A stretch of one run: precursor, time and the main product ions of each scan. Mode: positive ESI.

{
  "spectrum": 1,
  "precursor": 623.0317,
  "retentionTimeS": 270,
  "mz_array": [269.923, 289.932, 331.944, 351.950, 353.948, 393.966, 413.971, 415.967, 455.983, 457.982, 475.991, 477.985, 540.004, 541.006, 558.016, 623.032],
  "intensity_array": [41, 52, 87, 63, 38, 175, 130, 138, 151, 57, 191, 332, 877, 87, 254, 999]
}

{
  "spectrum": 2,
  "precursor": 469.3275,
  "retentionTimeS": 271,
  "mz_array": [107.058, 119.059, 121.075, 133.077, 135.093, 145.078, 159.096, 161.112, 163.126, 173.113, 175.128, 177.144, 187.129, 189.145, 191.161, 199.130, 201.146, 203.162, 205.141, 219.157, 247.155, 407.326],
  "intensity_array": [281, 318, 336, 422, 271, 389, 472, 362, 248, 287, 469, 340, 472, 470, 244, 309, 999, 363, 311, 289, 234, 315]
}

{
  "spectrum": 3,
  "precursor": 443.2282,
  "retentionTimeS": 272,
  "mz_array": [399.165, 400.169, 413.179, 443.228],
  "intensity_array": [121, 33, 14, 999]
}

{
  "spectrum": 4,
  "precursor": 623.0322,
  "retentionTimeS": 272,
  "mz_array": [125.966, 289.931, 290.917, 291.927, 329.951, 331.944, 351.952, 353.949, 393.964, 395.961, 413.971, 415.966, 455.983, 457.978, 475.990, 477.986, 540.004, 541.006, 558.014, 623.032],
  "intensity_array": [37, 50, 41, 42, 37, 79, 88, 51, 185, 43, 117, 111, 152, 42, 212, 336, 852, 99, 252, 999]
}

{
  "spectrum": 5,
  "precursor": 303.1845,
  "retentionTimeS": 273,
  "mz_array": [95.056, 105.042, 119.060, 121.075, 131.060, 133.077, 137.072, 139.088, 145.078, 147.094, 149.073, 159.095, 163.090, 167.013, 175.092, 181.031, 199.130, 203.126, 239.164, 257.176, 258.181, 303.185],
  "intensity_array": [168, 146, 126, 999, 167, 180, 494, 344, 129, 165, 228, 125, 263, 135, 167, 126, 151, 127, 159, 706, 129, 494]
}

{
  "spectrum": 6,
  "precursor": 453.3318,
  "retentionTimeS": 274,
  "mz_array": [107.057, 109.074, 119.059, 121.076, 133.077, 145.077, 147.094, 149.110, 159.095, 161.111, 173.112, 175.127, 177.144, 187.129, 189.145, 199.130, 201.146, 202.149, 203.161, 205.141, 206.145, 407.323],
  "intensity_array": [132, 95, 170, 166, 168, 224, 159, 91, 184, 120, 185, 223, 419, 307, 153, 90, 563, 100, 106, 999, 132, 300]
}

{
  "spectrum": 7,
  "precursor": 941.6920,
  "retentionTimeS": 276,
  "mz_array": [187.129, 189.145, 201.146, 202.148, 203.161, 205.141, 207.157, 223.153, 247.155, 389.313, 407.325, 408.329, 409.338, 425.337, 426.339, 427.347, 435.322, 436.324, 453.332, 454.332, 471.343, 472.347],
  "intensity_array": [213, 241, 515, 97, 173, 653, 145, 341, 350, 131, 741, 253, 109, 999, 281, 104, 310, 109, 436, 131, 220, 93]
}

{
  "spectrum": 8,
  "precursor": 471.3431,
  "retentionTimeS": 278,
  "mz_array": [107.058, 119.060, 121.075, 133.077, 135.092, 145.078, 147.095, 149.110, 159.095, 161.111, 163.128, 173.112, 175.129, 177.144, 187.129, 189.145, 201.146, 202.149, 203.161, 205.141, 219.157, 407.325],
  "intensity_array": [154, 245, 291, 321, 212, 252, 210, 178, 332, 291, 190, 175, 246, 226, 466, 444, 999, 178, 167, 403, 297, 183]
}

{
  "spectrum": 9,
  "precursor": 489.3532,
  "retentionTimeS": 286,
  "mz_array": [107.058, 109.073, 121.075, 125.070, 133.077, 135.093, 145.079, 147.094, 159.096, 161.111, 173.111, 175.127, 187.129, 189.145, 201.146, 205.141, 215.163, 219.159, 235.153, 407.323, 441.333, 487.338],
  "intensity_array": [305, 215, 327, 221, 209, 232, 292, 407, 325, 576, 438, 339, 645, 814, 999, 289, 427, 338, 282, 372, 237, 273]
}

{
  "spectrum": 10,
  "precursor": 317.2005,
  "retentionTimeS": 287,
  "mz_array": [107.022, 107.058, 133.077, 147.092, 149.074, 155.065, 157.079, 159.095, 163.091, 173.112, 175.094, 185.111, 187.094, 197.116, 207.016, 211.132, 223.046, 225.027, 253.181, 271.191, 299.051, 317.200],
  "intensity_array": [138, 204, 256, 151, 999, 254, 161, 178, 227, 209, 153, 153, 260, 226, 147, 245, 166, 681, 264, 351, 179, 665]
}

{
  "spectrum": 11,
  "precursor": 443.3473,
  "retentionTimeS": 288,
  "mz_array": [95.057, 107.058, 109.075, 119.060, 133.077, 145.078, 147.094, 149.110, 161.075, 161.111, 171.095, 173.075, 173.111, 175.091, 191.086, 285.172, 287.189, 381.307, 399.319, 400.319, 425.337, 443.343],
  "intensity_array": [402, 333, 326, 245, 491, 292, 326, 265, 233, 213, 305, 216, 203, 464, 277, 325, 739, 491, 999, 368, 360, 548]
}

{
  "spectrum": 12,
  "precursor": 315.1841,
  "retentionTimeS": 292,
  "mz_array": [117.044, 129.045, 131.061, 143.062, 145.042, 147.058, 157.043, 171.060, 171.096, 173.076, 187.093, 188.097, 197.114, 199.094, 200.097, 209.116, 213.110, 214.114, 227.127, 251.162, 269.177, 315.186],
  "intensity_array": [23, 26, 70, 33, 72, 81, 69, 120, 40, 37, 999, 129, 21, 157, 25, 59, 135, 25, 84, 22, 64, 130]
}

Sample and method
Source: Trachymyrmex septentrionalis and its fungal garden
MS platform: impact HD
Study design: Extracts of Trachymyrmex septentrionalis fungus gardens were collected on sampling trips in New Jersey (2017) and North Carolina (2019) and profiled by LC-MS/MS. The design is observational, comparing sampling region and garden chamber, with blanks, QC and standards included.
Sample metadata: material: fungus garden; latitude and longitude as deposited: 34.93 N, 79.35 W; extract: dichloromethane:methanol 2:1
Data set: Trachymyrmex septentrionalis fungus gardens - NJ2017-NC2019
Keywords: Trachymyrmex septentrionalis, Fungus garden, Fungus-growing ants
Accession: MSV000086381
